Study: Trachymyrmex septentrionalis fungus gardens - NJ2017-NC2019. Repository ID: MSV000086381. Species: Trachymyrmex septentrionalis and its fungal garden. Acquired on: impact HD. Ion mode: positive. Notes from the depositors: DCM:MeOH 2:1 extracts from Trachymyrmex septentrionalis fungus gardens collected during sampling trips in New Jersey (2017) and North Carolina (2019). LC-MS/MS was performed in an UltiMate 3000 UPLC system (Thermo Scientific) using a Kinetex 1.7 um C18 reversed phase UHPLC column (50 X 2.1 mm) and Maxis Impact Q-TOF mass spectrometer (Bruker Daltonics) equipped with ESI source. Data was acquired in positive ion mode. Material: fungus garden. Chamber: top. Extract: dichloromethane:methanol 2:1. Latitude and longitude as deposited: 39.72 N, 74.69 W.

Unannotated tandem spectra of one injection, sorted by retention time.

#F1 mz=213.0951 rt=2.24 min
BEGIN PEAKS
79.0221, 16.6
91.0244, 61.2
93.0396, 15.8
105.0413, 84.8
107.0580, 100.0
109.0369, 16.4
119.0595, 71.8
121.0751, 78.4
123.0543, 15.9
131.0600, 41.8
135.0560, 19.0
147.0584, 25.1
149.0723, 50.7
177.0713, 18.4
END PEAKS

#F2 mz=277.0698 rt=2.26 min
BEGIN PEAKS
116.0232, 4.3
144.0209, 38.4
158.0383, 3.8
162.0338, 100.0
163.0372, 8.0
172.0167, 5.9
177.0710, 3.3
190.0310, 16.3
191.0338, 3.1
213.0486, 7.3
231.0609, 6.5
235.0807, 7.1
259.0584, 3.6
END PEAKS

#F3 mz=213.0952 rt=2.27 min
BEGIN PEAKS
79.0228, 28.9
91.0246, 60.4
93.0402, 40.7
105.0423, 100.0
107.0579, 97.1
116.0357, 19.1
119.0596, 99.3
121.0749, 81.1
131.0613, 52.6
135.0555, 27.5
147.0568, 38.1
149.0736, 67.0
177.0704, 26.9
213.0955, 18.6
END PEAKS

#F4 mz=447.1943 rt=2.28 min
BEGIN PEAKS
235.0793, 100.0
236.0802, 11.7
237.0920, 6.0
253.0889, 30.7
254.0946, 8.0
END PEAKS

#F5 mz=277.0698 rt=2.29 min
BEGIN PEAKS
116.0219, 3.4
144.0209, 28.3
162.0332, 100.0
163.0363, 7.4
190.0311, 13.7
213.0482, 3.3
231.0598, 6.9
235.0810, 9.5
259.0579, 6.9
277.0677, 4.2
END PEAKS

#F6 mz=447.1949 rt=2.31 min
BEGIN PEAKS
86.0661, 7.6
116.0416, 5.4
213.0960, 3.9
235.0797, 100.0
236.0853, 14.2
239.0699, 5.9
253.0910, 28.1
254.0901, 4.7
283.0700, 4.1
END PEAKS

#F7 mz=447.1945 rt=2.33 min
BEGIN PEAKS
136.0527, 4.6
213.0971, 8.6
235.0789, 100.0
236.0807, 15.7
238.0658, 5.9
239.1066, 6.5
253.0912, 33.0
303.0934, 6.3
END PEAKS

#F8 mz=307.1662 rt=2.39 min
BEGIN PEAKS
71.0261, 9.9
105.0055, 100.0
107.0219, 6.5
120.0529, 7.6
122.0344, 11.7
134.0347, 8.9
147.0233, 18.6
147.0564, 7.6
159.0945, 10.6
174.0717, 12.4
176.0877, 8.6
201.0852, 14.2
220.0788, 54.2
307.1632, 20.2
END PEAKS

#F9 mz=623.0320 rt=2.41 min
BEGIN PEAKS
289.9307, 8.1
331.9441, 12.0
351.9507, 7.7
393.9638, 24.2
413.9707, 13.3
415.9665, 13.5
455.9822, 17.5
457.9781, 6.0
475.9891, 20.7
477.9852, 36.5
540.0040, 92.3
541.0076, 9.8
558.0152, 29.8
623.0314, 100.0
END PEAKS

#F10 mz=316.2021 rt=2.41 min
BEGIN PEAKS
81.0382, 8.5
84.0496, 4.1
95.0570, 3.6
102.0629, 100.0
103.0670, 4.0
115.0116, 12.2
123.0908, 33.2
128.0815, 6.1
131.0601, 4.2
179.0858, 3.2
316.2018, 16.8
END PEAKS

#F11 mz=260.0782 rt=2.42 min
BEGIN PEAKS
107.0214, 8.5
188.0515, 100.0
189.0555, 11.7
214.0703, 14.8
242.0658, 8.2
END PEAKS

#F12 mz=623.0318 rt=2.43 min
BEGIN PEAKS
289.9315, 7.1
331.9449, 11.3
351.9513, 9.6
393.9637, 20.7
413.9694, 11.7
415.9656, 13.6
455.9831, 18.6
457.9783, 6.2
475.9895, 21.4
477.9857, 36.7
540.0037, 87.3
541.0042, 8.7
558.0151, 28.4
623.0310, 100.0
END PEAKS
